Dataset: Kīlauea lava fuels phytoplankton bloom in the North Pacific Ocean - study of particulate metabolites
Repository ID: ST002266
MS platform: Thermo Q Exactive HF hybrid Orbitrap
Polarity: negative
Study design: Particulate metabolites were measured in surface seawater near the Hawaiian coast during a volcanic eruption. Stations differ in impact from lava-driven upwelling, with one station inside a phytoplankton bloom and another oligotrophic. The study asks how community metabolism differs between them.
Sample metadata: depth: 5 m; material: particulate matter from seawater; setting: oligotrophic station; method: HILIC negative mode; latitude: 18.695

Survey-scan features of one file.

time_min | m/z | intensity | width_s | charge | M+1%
12.74 | 96.9686 | 1.3e6 | 9 | - | -
12.74 | 92.9588 | 1.1e6 | 29 | - | -
12.74 | 106.0399 | 1.0e6 | 5 | - | -
12.74 | 83.0239 | 4.2e5 | 4 | - | -
12.83 | 60.9830 | 5.0e5 | 18 | - | -
12.86 | 61.9871 | 1.1e6 | 166 | - | -
12.94 | 78.9177 | 1.7e6 | 53 | - | -
12.95 | 98.9657 | 5.7e5 | 49 | - | -
12.97 | 96.9686 | 1.3e6 | 93 | - | -
13.06 | 121.0434 | 7.1e6 | 6 | 1 | 4
13.06 | 77.0534 | 7.4e5 | 7 | - | -
13.06 | 106.0399 | 4.0e5 | 5 | - | -
13.08 | 117.0183 | 7.5e5 | 8 | - | -
13.12 | 60.9827 | 4.1e5 | 8 | - | -
13.21 | 106.0399 | 5.3e5 | 6 | - | -
13.21 | 60.8695 | 3.8e5 | 8 | - | -
13.23 | 60.9828 | 4.2e5 | 12 | - | -
13.26 | 133.9841 | 4.4e5 | 113 | - | -
13.28 | 132.9833 | 1.7e6 | 123 | - | -
13.28 | 106.0399 | 1.4e6 | 6 | - | -
13.28 | 171.0153 | 6.1e5 | 8 | - | -
13.31 | 92.9587 | 8.6e5 | 9 | - | -
13.43 | 60.9831 | 5.4e5 | 11 | - | -
13.43 | 134.9809 | 5.2e5 | 102 | - | -
13.44 | 106.0399 | 7.2e5 | 4 | - | -
13.55 | 62.9961 | 3.6e6 | 43 | - | -
13.61 | 75.9934 | 9.7e5 | 178 | - | -
13.61 | 92.9588 | 8.1e5 | 63 | - | -
13.63 | 190.9744 | 5.1e5 | 163 | - | -
13.66 | 165.0186 | 4.4e5 | 10 | - | -
13.72 | 106.0400 | 9.5e5 | 8 | - | -
13.81 | 346.8721 | 8.9e5 | 198 | - | -
13.81 | 133.0133 | 7.3e5 | 9 | - | -
13.81 | 348.8699 | 6.2e5 | 197 | - | -
13.83 | 74.9926 | 6.4e6 | 199 | - | -
13.84 | 98.9657 | 4.0e5 | 41 | - | -
13.90 | 106.0399 | 1.2e6 | 4 | - | -
13.90 | 107.0352 | 5.3e5 | 6 | - | -
13.97 | 148.9610 | 5.5e5 | 161 | - | -
14.00 | 62.9961 | 4.0e6 | 28 | - | -
14.00 | 123.9010 | 9.5e5 | 143 | - | -
14.03 | 61.0017 | 4.3e5 | 7 | - | -
14.03 | 61.1144 | 4.2e5 | 4 | - | -
14.03 | 60.8693 | 4.0e5 | 5 | - | -
14.04 | 132.9833 | 1.6e6 | 12 | - | -
14.04 | 60.9830 | 6.6e5 | 15 | - | -
14.10 | 60.9831 | 5.6e5 | 12 | - | -
14.12 | 106.0399 | 8.4e5 | 5 | - | -
14.18 | 135.9441 | 3.8e5 | 126 | - | -
14.20 | 76.9902 | 1.0e6 | 180 | - | -
14.23 | 102.9876 | 7.0e5 | 155 | - | -
14.26 | 133.9841 | 4.5e5 | 60 | - | -
14.33 | 90.9702 | 2.3e6 | 96 | - | -
14.35 | 106.0399 | 5.3e5 | 6 | - | -
14.41 | 171.9906 | 2.8e6 | 4 | - | -
14.41 | 339.9044 | 5.0e5 | 50 | - | -
14.41 | 60.8696 | 4.2e5 | 20 | - | -
14.44 | 114.9352 | 4.8e5 | 14 | - | -
14.46 | 174.9367 | 2.2e6 | 40 | - | -
14.46 | 140.9764 | 2.0e6 | 6 | - | -
14.46 | 96.9087 | 1.2e6 | 13 | - | -
14.46 | 97.0470 | 5.9e5 | 16 | - | -
14.46 | 96.9944 | 4.8e5 | 7 | - | -
14.47 | 79.9561 | 2.0e7 | 24 | - | -
14.47 | 96.7137 | 2.6e6 | 10 | - | -
14.47 | 412.8320 | 2.0e6 | 23 | - | -
14.47 | 95.9832 | 1.4e6 | 6 | - | -
14.47 | 548.7467 | 1.1e6 | 14 | - | -
14.47 | 510.7997 | 6.9e5 | 18 | - | -
14.47 | 414.8286 | 6.0e5 | 22 | - | -
14.47 | 334.8352 | 4.9e5 | 26 | - | -
14.48 | 96.9589 | 2.3e9 | 28 | 1 | 0
14.48 | 314.8647 | 6.9e7 | 28 | 1 | 15
14.48 | 97.2049 | 2.7e6 | 10 | - | -
14.48 | 292.8953 | 2.1e6 | 16 | - | -
14.48 | 81.9519 | 1.5e6 | 24 | - | -
14.48 | 107.9438 | 8.3e5 | 14 | - | -
14.48 | 550.7438 | 6.5e5 | 14 | - | -
14.48 | 194.2285 | 4.6e5 | 12 | - | -
14.48 | 61.1146 | 4.5e5 | 56 | - | -
14.48 | 215.0739 | 4.4e5 | 64 | - | -
14.48 | 536.7629 | 4.3e5 | 11 | - | -
14.48 | 195.6294 | 3.9e5 | 5 | - | -
14.50 | 97.9582 | 1.8e7 | 29 | - | -
14.50 | 330.8422 | 1.2e7 | 28 | 1 | 3
14.50 | 195.9265 | 6.0e6 | 22 | - | -
14.50 | 97.9630 | 4.0e6 | 26 | - | -
14.50 | 532.7690 | 3.2e6 | 22 | - | -
14.50 | 100.9541 | 6.2e5 | 9 | - | -
14.52 | 96.9411 | 3.0e6 | 30 | - | -
14.52 | 534.7659 | 1.8e6 | 15 | - | -
14.52 | 97.0291 | 9.1e5 | 19 | - | -
14.52 | 95.9510 | 7.8e5 | 22 | - | -
14.52 | 505.8563 | 4.8e5 | 6 | - | -
14.53 | 194.9270 | 3.4e8 | 28 | 1 | 0
14.53 | 100.9588 | 1.1e6 | 15 | - | -
14.53 | 227.7158 | 7.5e5 | 8 | - | -
14.53 | 198.9270 | 5.5e5 | 25 | - | -
14.53 | 254.8945 | 4.3e5 | 29 | - | -
14.55 | 176.9163 | 5.4e6 | 27 | - | -
14.56 | 533.7698 | 8.6e5 | 22 | - | -
14.57 | 625.7936 | 5.4e5 | 15 | - | -
14.57 | 535.7668 | 4.8e5 | 21 | - | -
14.57 | 436.7983 | 4.4e5 | 37 | - | -
14.57 | 435.8016 | 4.3e5 | 6 | - | -
14.59 | 318.8570 | 1.7e6 | 26 | - | -
14.59 | 178.9122 | 6.1e5 | 28 | - | -
14.59 | 527.8259 | 3.8e5 | 13 | - | -
14.62 | 216.9090 | 1.7e6 | 40 | - | -
14.62 | 97.0084 | 5.6e5 | 6 | - | -
14.62 | 255.2332 | 4.3e5 | 94 | - | -
14.63 | 227.7186 | 5.5e5 | 19 | - | -
14.65 | 198.9186 | 9.2e5 | 16 | - | -
14.68 | 339.9045 | 4.7e5 | 82 | - | -
14.70 | 218.8937 | 1.3e6 | 47 | - | -
14.70 | 236.8836 | 8.2e5 | 45 | - | -
14.70 | 97.0297 | 7.3e5 | 24 | - | -
14.73 | 232.8743 | 1.3e6 | 47 | - | -
14.73 | 215.0740 | 4.1e5 | 24 | - | -
14.75 | 164.9343 | 9.8e5 | 55 | - | -
14.77 | 96.7138 | 1.7e6 | 11 | - | -
14.77 | 60.8695 | 4.5e5 | 11 | - | -
14.80 | 125.8989 | 4.7e5 | 29 | - | -
14.80 | 227.7105 | 4.3e5 | 18 | - | -
14.82 | 254.8707 | 4.0e5 | 18 | - | -
14.83 | 96.9082 | 7.6e5 | 13 | - | -
14.85 | 97.0089 | 7.3e5 | 11 | - | -
14.86 | 60.9830 | 6.2e5 | 44 | - | -
14.86 | 114.9351 | 4.3e5 | 59 | - | -
14.88 | 216.8966 | 7.2e6 | 47 | 1 | 17
14.88 | 154.9053 | 9.3e5 | 55 | - | -
14.88 | 434.8010 | 8.6e5 | 42 | - | -
14.89 | 60.0079 | 1.4e6 | 410 | - | -
14.91 | 96.9765 | 1.3e6 | 17 | - | -
14.92 | 337.9064 | 9.1e5 | 164 | - | -
14.94 | 252.8736 | 5.8e5 | 44 | - | -
14.97 | 336.8341 | 5.6e5 | 35 | 1 | 36
15.00 | 96.9417 | 9.3e5 | 6 | - | -
15.04 | 262.9025 | 6.9e5 | 34 | - | -
15.04 | 256.8770 | 5.2e5 | 16 | - | -
15.06 | 226.0541 | 4.0e5 | 420 | - | -
15.07 | 106.0399 | 1.4e6 | 6 | - | -
15.10 | 136.9391 | 9.0e6 | 59 | 1 | 13
15.10 | 118.9409 | 5.2e5 | 34 | - | -
15.12 | 60.9918 | 3.9e8 | 619 | - | -
15.12 | 152.9167 | 1.7e6 | 38 | - | -
15.12 | 156.9026 | 3.9e5 | 45 | - | -
15.15 | 103.9978 | 4.8e5 | 13 | - | -
15.16 | 61.0006 | 6.8e5 | 106 | - | -
15.23 | 62.9961 | 4.2e6 | 91 | - | -
15.24 | 106.0399 | 8.7e5 | 5 | - | -
15.26 | 249.9768 | 4.1e5 | 124 | - | -
15.30 | 60.9831 | 6.0e5 | 9 | - | -
15.32 | 346.8722 | 5.7e5 | 38 | - | -
15.35 | 348.8699 | 4.5e5 | 43 | - | -
15.36 | 92.9588 | 4.3e5 | 26 | - | -
15.38 | 106.0399 | 7.3e5 | 4 | - | -
15.38 | 125.8991 | 3.9e5 | 48 | - | -
15.41 | 61.1146 | 3.8e5 | 18 | - | -
15.43 | 60.9830 | 5.9e5 | 14 | - | -
15.44 | 61.0006 | 5.6e5 | 30 | - | -
15.46 | 76.9688 | 4.9e5 | 253 | - | -
15.59 | 138.9369 | 4.9e5 | 11 | - | -
15.64 | 60.8695 | 4.0e5 | 12 | - | -
15.64 | 92.9588 | 3.9e5 | 93 | - | -
15.69 | 132.9833 | 1.2e6 | 34 | - | -
15.72 | 61.0011 | 5.0e5 | 5 | - | -
15.86 | 240.8707 | 4.8e5 | 23 | - | -
15.92 | 132.9833 | 1.2e6 | 13 | - | -
15.92 | 60.9830 | 5.5e5 | 14 | - | -
15.94 | 106.0399 | 7.7e5 | 3 | - | -
15.97 | 60.9828 | 5.3e5 | 13 | - | -
16.06 | 106.0399 | 1.2e6 | 6 | - | -
16.06 | 107.0352 | 4.4e5 | 6 | - | -
16.09 | 61.1145 | 3.9e5 | 32 | - | -
16.13 | 60.8695 | 3.8e5 | 10 | - | -
16.19 | 94.9795 | 2.1e6 | 44 | - | -
16.19 | 106.0399 | 5.8e5 | 11 | - | -
16.19 | 194.9305 | 3.8e5 | 65 | - | -
16.23 | 134.8937 | 4.1e5 | 56 | - | -
16.36 | 132.9833 | 1.3e6 | 18 | - | -
16.45 | 132.9833 | 1.3e6 | 7 | - | -
16.45 | 61.0006 | 6.2e5 | 92 | - | -
16.50 | 60.9832 | 5.4e5 | 11 | - | -
16.53 | 117.9276 | 4.9e5 | 58 | - | -
16.55 | 62.9961 | 4.1e6 | 97 | - | -
16.55 | 106.0399 | 8.3e5 | 7 | - | -
16.56 | 194.9054 | 7.3e5 | 62 | - | -
16.58 | 116.9275 | 4.4e6 | 59 | - | -
16.58 | 94.9794 | 2.1e6 | 52 | - | -
16.59 | 61.1144 | 4.0e5 | 5 | - | -
16.61 | 132.9833 | 1.4e6 | 8 | - | -
16.68 | 60.8695 | 4.1e5 | 6 | - | -
16.75 | 61.1145 | 4.2e5 | 9 | - | -
16.79 | 106.0399 | 6.8e5 | 6 | - | -
16.82 | 114.9352 | 3.8e5 | 99 | - | -
16.84 | 102.9876 | 6.2e5 | 108 | - | -
16.87 | 60.9830 | 5.9e5 | 19 | - | -
16.92 | 61.1144 | 4.0e5 | 9 | - | -
16.98 | 346.8722 | 4.0e5 | 31 | - | -
17.02 | 60.9831 | 6.2e5 | 13 | - | -
17.04 | 132.9833 | 1.5e6 | 26 | - | -
17.04 | 106.0399 | 6.3e5 | 4 | - | -
17.08 | 61.1146 | 4.1e5 | 8 | - | -
17.10 | 106.0399 | 1.2e6 | 6 | - | -
17.10 | 109.0396 | 4.5e5 | 5 | - | -
17.10 | 83.0239 | 4.4e5 | 5 | - | -
17.16 | 94.9794 | 1.8e6 | 32 | - | -
17.16 | 60.9830 | 5.9e5 | 16 | - | -
17.27 | 116.9274 | 1.0e6 | 4 | - | -
17.35 | 132.9833 | 1.5e6 | 16 | - | -
17.35 | 134.9809 | 5.2e5 | 228 | 1 | 12
17.41 | 60.9830 | 5.9e5 | 12 | - | -
17.42 | 106.0399 | 1.3e6 | 4 | 1 | 8
17.42 | 99.9246 | 4.8e5 | 16 | - | -
17.42 | 107.0352 | 4.4e5 | 13 | - | -
17.44 | 116.9274 | 8.0e6 | 15 | - | -
17.45 | 194.9054 | 1.2e6 | 15 | - | -
17.45 | 117.9276 | 8.5e5 | 15 | - | -
17.45 | 134.8937 | 5.8e5 | 13 | - | -
17.45 | 114.9330 | 4.3e5 | 14 | - | -
17.49 | 60.8694 | 4.6e5 | 6 | - | -
17.50 | 61.1145 | 4.3e5 | 7 | - | -
17.58 | 60.9830 | 6.7e5 | 24 | - | -
17.58 | 61.1146 | 4.1e5 | 4 | - | -
17.58 | 60.8696 | 3.8e5 | 6 | - | -
17.65 | 133.9841 | 4.5e5 | 173 | - | -
17.70 | 112.9361 | 4.3e5 | 9 | - | -
17.73 | 60.8695 | 3.7e5 | 6 | - | -
17.79 | 106.0399 | 9.5e5 | 6 | - | -
17.79 | 107.0352 | 5.3e5 | 6 | - | -
17.87 | 96.9686 | 4.3e5 | 86 | - | -
17.92 | 60.8696 | 4.0e5 | 6 | - | -
17.93 | 60.9829 | 5.9e5 | 18 | - | -
17.95 | 94.9794 | 1.7e6 | 56 | - | -
18.09 | 61.1146 | 4.3e5 | 6 | - | -
18.12 | 132.9833 | 1.6e6 | 43 | - | -
18.19 | 60.9829 | 5.6e5 | 13 | - | -
18.19 | 61.0013 | 4.2e5 | 4 | - | -
18.21 | 106.0399 | 9.0e5 | 4 | - | -
18.26 | 61.1146 | 4.1e5 | 9 | - | -
18.32 | 60.8695 | 3.9e5 | 6 | - | -
18.41 | 132.9833 | 1.5e6 | 17 | - | -
18.42 | 106.0399 | 9.7e5 | 5 | - | -
18.42 | 107.0352 | 5.1e5 | 4 | - | -
18.52 | 60.9830 | 4.8e5 | 14 | - | -
18.53 | 60.8696 | 4.3e5 | 8 | - | -
18.61 | 61.1146 | 4.4e5 | 11 | - | -
18.64 | 94.9794 | 1.7e6 | 14 | - | -
18.66 | 60.8695 | 3.8e5 | 14 | - | -
18.69 | 96.9589 | 1.7e6 | 21 | - | -
18.79 | 61.1145 | 4.2e5 | 9 | - | -
18.82 | 61.0006 | 6.8e5 | 45 | - | -
18.89 | 106.0400 | 2.2e6 | 4 | - | -
18.89 | 107.0352 | 9.8e5 | 4 | - | -
18.89 | 83.0239 | 7.8e5 | 4 | - | -
18.89 | 109.0396 | 6.6e5 | 5 | - | -
18.89 | 91.0290 | 4.2e5 | 5 | - | -
18.89 | 132.0558 | 3.8e5 | 4 | - | -
18.92 | 132.9833 | 1.5e6 | 8 | - | -
18.92 | 238.8917 | 8.2e5 | 12 | - | -
19.01 | 60.9830 | 6.6e5 | 11 | - | -
19.01 | 61.1145 | 4.1e5 | 8 | - | -
19.04 | 132.9833 | 1.5e6 | 4 | - | -
19.10 | 114.9352 | 3.8e5 | 10 | - | -
19.12 | 107.0352 | 5.4e5 | 6 | - | -
19.12 | 109.0396 | 4.5e5 | 5 | - | -
19.15 | 94.9794 | 1.5e6 | 13 | - | -
19.24 | 132.9833 | 1.5e6 | 14 | - | -
19.26 | 106.0400 | 1.5e6 | 4 | - | -
19.26 | 107.0352 | 5.9e5 | 5 | - | -
19.26 | 83.0239 | 4.5e5 | 4 | - | -
19.26 | 60.8695 | 4.2e5 | 11 | - | -
19.27 | 60.9829 | 5.4e5 | 16 | - | -
19.27 | 61.1146 | 4.6e5 | 14 | - | -
19.36 | 106.0399 | 9.6e5 | 6 | - | -
19.36 | 61.0007 | 5.9e5 | 42 | - | -
19.36 | 107.0352 | 5.1e5 | 8 | - | -
19.41 | 61.1145 | 4.4e5 | 6 | - | -
19.41 | 60.8696 | 4.3e5 | 18 | - | -
19.49 | 96.9589 | 4.3e6 | 4 | - | -
19.53 | 94.9794 | 1.6e6 | 38 | - | -
19.61 | 106.0399 | 1.1e6 | 6 | - | -
19.61 | 83.0239 | 4.3e5 | 4 | - | -
19.63 | 107.0352 | 4.9e5 | 6 | - | -
19.67 | 60.9830 | 6.4e5 | 24 | - | -
19.70 | 61.1144 | 4.2e5 | 10 | - | -
19.80 | 60.9830 | 5.7e5 | 13 | - | -
19.81 | 106.0399 | 1.2e6 | 6 | - | -
19.81 | 109.0396 | 5.1e5 | 7 | - | -
19.81 | 107.0352 | 4.3e5 | 7 | - | -
19.84 | 132.9833 | 1.6e6 | 43 | - | -
19.92 | 60.8695 | 4.1e5 | 11 | - | -
19.92 | 61.1146 | 4.0e5 | 5 | - | -
20.04 | 106.0399 | 1.1e6 | 4 | - | -
20.06 | 61.1145 | 4.4e5 | 6 | - | -
20.13 | 61.0006 | 6.5e5 | 11 | - | -
20.17 | 60.9831 | 5.9e5 | 21 | - | -
20.18 | 106.0399 | 1.3e6 | 6 | - | -
20.18 | 107.0352 | 6.5e5 | 6 | - | -
20.26 | 94.9795 | 1.5e6 | 35 | - | -
20.30 | 60.9830 | 6.2e5 | 18 | - | -
20.30 | 114.9351 | 3.8e5 | 16 | - | -
20.37 | 106.0400 | 2.5e6 | 4 | - | -
20.37 | 107.0352 | 1.0e6 | 6 | - | -
20.37 | 109.0396 | 8.2e5 | 4 | - | -
20.37 | 83.0239 | 7.8e5 | 4 | - | -
20.37 | 132.0557 | 5.5e5 | 4 | - | -
20.37 | 145.0511 | 4.7e5 | 6 | - | -
20.37 | 65.0132 | 4.0e5 | 7 | - | -
20.37 | 91.0290 | 3.8e5 | 4 | - | -
20.38 | 60.8694 | 4.1e5 | 6 | - | -
20.44 | 190.9744 | 5.3e5 | 310 | - | -
20.47 | 132.9833 | 1.6e6 | 6 | - | -
20.47 | 60.8695 | 4.2e5 | 6 | - | -
20.49 | 61.1145 | 4.5e5 | 9 | - | -
20.57 | 132.9833 | 1.5e6 | 4 | - | -
20.61 | 132.9833 | 1.8e6 | 42 | - | -
20.63 | 206.9521 | 3.8e5 | 180 | - | -
20.72 | 106.0399 | 1.2e6 | 6 | - | -
20.72 | 109.0396 | 4.1e5 | 8 | - | -
20.72 | 65.0132 | 4.0e5 | 6 | - | -
20.75 | 60.9831 | 6.2e5 | 11 | - | -
20.78 | 61.1146 | 4.3e5 | 6 | - | -
20.78 | 125.8991 | 3.7e5 | 93 | - | -
20.81 | 75.9934 | 9.8e5 | 384 | - | -
20.90 | 212.0747 | 6.1e7 | 603 | 1 | 11
20.90 | 156.0117 | 6.3e6 | 415 | - | -
20.90 | 80.9640 | 5.9e5 | 33 | - | -
20.92 | 106.0399 | 1.7e6 | 4 | - | -
20.92 | 107.0352 | 5.8e5 | 10 | - | -
20.95 | 61.9952 | 5.8e6 | 619 | - | -
20.98 | 214.0706 | 2.7e6 | 600 | - | -
21.00 | 62.9961 | 4.3e6 | 260 | - | -
21.00 | 94.9795 | 1.4e6 | 64 | - | -
21.01 | 90.9702 | 3.6e6 | 377 | - | -
21.01 | 60.9830 | 6.2e5 | 12 | - | -
21.03 | 61.9960 | 5.8e5 | 604 | - | -
21.06 | 107.0352 | 8.3e5 | 4 | - | -
21.06 | 134.9809 | 5.4e5 | 145 | - | -
21.06 | 91.0290 | 3.9e5 | 4 | - | -
21.07 | 60.8695 | 4.5e5 | 10 | - | -
21.07 | 157.0149 | 4.2e5 | 292 | - | -
21.15 | 133.9841 | 4.7e5 | 201 | - | -
21.17 | 60.9831 | 6.3e5 | 18 | - | -
21.18 | 61.1145 | 4.3e5 | 6 | - | -
21.21 | 76.9902 | 1.1e6 | 382 | - | -
21.23 | 102.9876 | 9.1e5 | 278 | - | -
21.30 | 106.0400 | 2.6e6 | 4 | - | -
21.30 | 107.0352 | 1.2e6 | 6 | - | -
21.30 | 109.0396 | 7.4e5 | 10 | - | -
21.30 | 132.0557 | 4.9e5 | 7 | - | -
21.30 | 145.0511 | 4.6e5 | 9 | - | -
21.30 | 91.0290 | 4.4e5 | 9 | - | -
21.30 | 131.0353 | 3.9e5 | 6 | - | -
21.32 | 61.1145 | 3.8e5 | 8 | - | -
21.33 | 132.9833 | 1.8e6 | 5 | - | -
21.37 | 135.9441 | 1.1e6 | 10 | - | -
21.37 | 83.0239 | 7.8e5 | 7 | - | -
21.37 | 65.0132 | 5.0e5 | 3 | - | -
21.38 | 74.9926 | 6.7e6 | 384 | - | -
21.38 | 132.9833 | 1.6e6 | 10 | - | -
21.40 | 148.9610 | 8.4e5 | 329 | - | -
21.50 | 135.9441 | 1.6e6 | 8 | - | -
21.50 | 137.9396 | 6.2e5 | 14 | - | -
21.50 | 60.9831 | 5.7e5 | 5 | - | -
21.54 | 106.0399 | 2.3e7 | 4 | 1 | 5
21.54 | 83.0239 | 1.5e7 | 3 | - | -
21.54 | 68.0129 | 9.8e6 | 3 | - | -
21.54 | 107.0352 | 9.5e6 | 4 | - | -
21.54 | 65.0133 | 9.3e6 | 4 | - | -
21.54 | 109.0396 | 7.9e6 | 3 | - | -
21.54 | 122.0349 | 5.9e6 | 3 | - | -
21.54 | 91.0290 | 5.7e6 | 3 | - | -
21.54 | 92.0242 | 4.7e6 | 3 | - | -
21.54 | 134.0350 | 4.1e6 | 3 | - | -
21.54 | 107.0240 | 3.8e6 | 5 | - | -
21.54 | 95.0239 | 3.7e6 | 4 | - | -
21.54 | 82.0286 | 3.4e6 | 3 | - | -
21.54 | 98.0236 | 3.3e6 | 5 | - | -
21.54 | 148.0508 | 3.2e6 | 3 | - | -
21.54 | 136.0507 | 3.1e6 | 4 | - | -
21.54 | 131.0353 | 3.1e6 | 6 | - | -
21.54 | 108.0192 | 2.9e6 | 3 | - | -
21.54 | 145.0511 | 2.5e6 | 4 | - | -
21.54 | 105.0447 | 2.5e6 | 3 | - | -
21.54 | 132.0557 | 2.4e6 | 4 | - | -
21.54 | 125.0346 | 2.3e6 | 5 | - | -
21.54 | 111.0189 | 2.2e6 | 4 | - | -
21.54 | 118.0400 | 2.2e6 | 6 | - | -
21.54 | 120.0557 | 2.1e6 | 4 | - | -
21.54 | 110.0349 | 2.1e6 | 3 | - | -
21.54 | 121.0509 | 2.1e6 | 4 | - | -
21.54 | 86.0236 | 2.0e6 | 4 | - | -
21.54 | 130.0401 | 1.9e6 | 5 | - | -
21.54 | 163.0618 | 1.8e6 | 4 | - | -
21.54 | 133.0510 | 1.8e6 | 6 | - | -
21.54 | 81.0446 | 1.7e6 | 6 | - | -
21.54 | 97.0396 | 1.7e6 | 4 | - | -
21.54 | 150.0664 | 1.6e6 | 6 | - | -
